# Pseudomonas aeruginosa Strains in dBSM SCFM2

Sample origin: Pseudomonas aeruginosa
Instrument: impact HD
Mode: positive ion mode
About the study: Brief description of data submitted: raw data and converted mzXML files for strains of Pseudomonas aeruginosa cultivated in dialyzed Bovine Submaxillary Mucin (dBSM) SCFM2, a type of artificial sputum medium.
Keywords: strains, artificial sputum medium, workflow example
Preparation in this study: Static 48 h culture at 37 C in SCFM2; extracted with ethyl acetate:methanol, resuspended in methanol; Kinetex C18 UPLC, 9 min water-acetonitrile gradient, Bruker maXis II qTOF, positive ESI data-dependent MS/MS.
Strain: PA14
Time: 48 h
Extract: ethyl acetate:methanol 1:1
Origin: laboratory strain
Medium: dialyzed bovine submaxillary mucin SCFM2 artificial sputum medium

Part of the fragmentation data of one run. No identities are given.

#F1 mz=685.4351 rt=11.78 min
**large** 685.4376
**small** 115.0741; 137.0523; 200.9533; 227.1256; 265.2579; 353.1749; 628.9810; 663.7676; 683.5500

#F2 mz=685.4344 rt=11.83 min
**large** 685.4357
**small** 537.3931; 683.4018

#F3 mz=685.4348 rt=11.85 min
**large** 685.4323

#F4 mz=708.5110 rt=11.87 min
**large** 495.2641; 551.3253; 552.3315; 607.3889; 663.4514
**small** 226.9491; 383.1433; 439.2019; 496.2682; 708.5079

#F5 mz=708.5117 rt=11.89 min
**large** 495.2626; 551.3234; 552.3272; 607.3859; 663.4471
**small** 200.9531; 383.1405; 439.2006; 497.2728; 708.5114

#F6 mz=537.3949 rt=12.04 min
**large** 537.3879
**small** 88.0737; 158.9634; 200.9504; 226.9519; 239.1197; 256.2644; 311.2838; 498.2764; 535.4630

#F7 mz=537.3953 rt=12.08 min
**large** 200.9519; 537.3907
**small** 64.9761; 123.0413; 226.9481; 252.2503; 325.0223; 471.2373; 497.2854; 535.4478

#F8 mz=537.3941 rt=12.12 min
**large** 200.9534; 537.3941
**small** 136.0640; 159.0443; 224.8784; 249.1034; 333.1743; 458.3502; 471.3412; 535.3173

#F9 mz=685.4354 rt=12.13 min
**large** 685.4347
**small** 158.9667; 200.9538; 227.9523; 301.2143; 361.1769; 446.3925; 649.9195; 674.4151; 683.4276

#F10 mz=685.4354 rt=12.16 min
**large** 685.4385
**small** 135.0026; 200.9559; 216.9450; 330.8951; 612.1289; 658.8397; 675.7728; 682.7827; 683.5592

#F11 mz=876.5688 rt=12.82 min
**large** 146.9824; 625.5150; 749.5062; 808.5770; 809.5826; 810.5878
**small** 200.9534; 467.2539; 603.5252; 751.5046

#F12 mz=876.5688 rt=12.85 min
**large** 146.9823; 625.5171; 808.5824
**small** 86.0968; 226.9535; 388.8739; 603.5372; 750.5130; 810.5922; 876.5591

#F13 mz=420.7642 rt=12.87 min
**large** 124.9992; 163.0172; 237.9904; 333.1510; 335.1672; 337.1809
**small** 86.0976; 153.0367; 184.0733; 287.1454

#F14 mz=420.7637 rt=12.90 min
**large** 86.0963; 124.9990; 163.0181; 237.9924; 335.1660; 337.1829
**small** 104.1102; 181.0287; 246.8605; 355.1933

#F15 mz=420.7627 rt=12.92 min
**large** 86.0963; 125.0004; 163.0154; 166.0597; 252.9628; 335.1699; 337.1831
**small** 151.0228; 180.9963; 193.0653
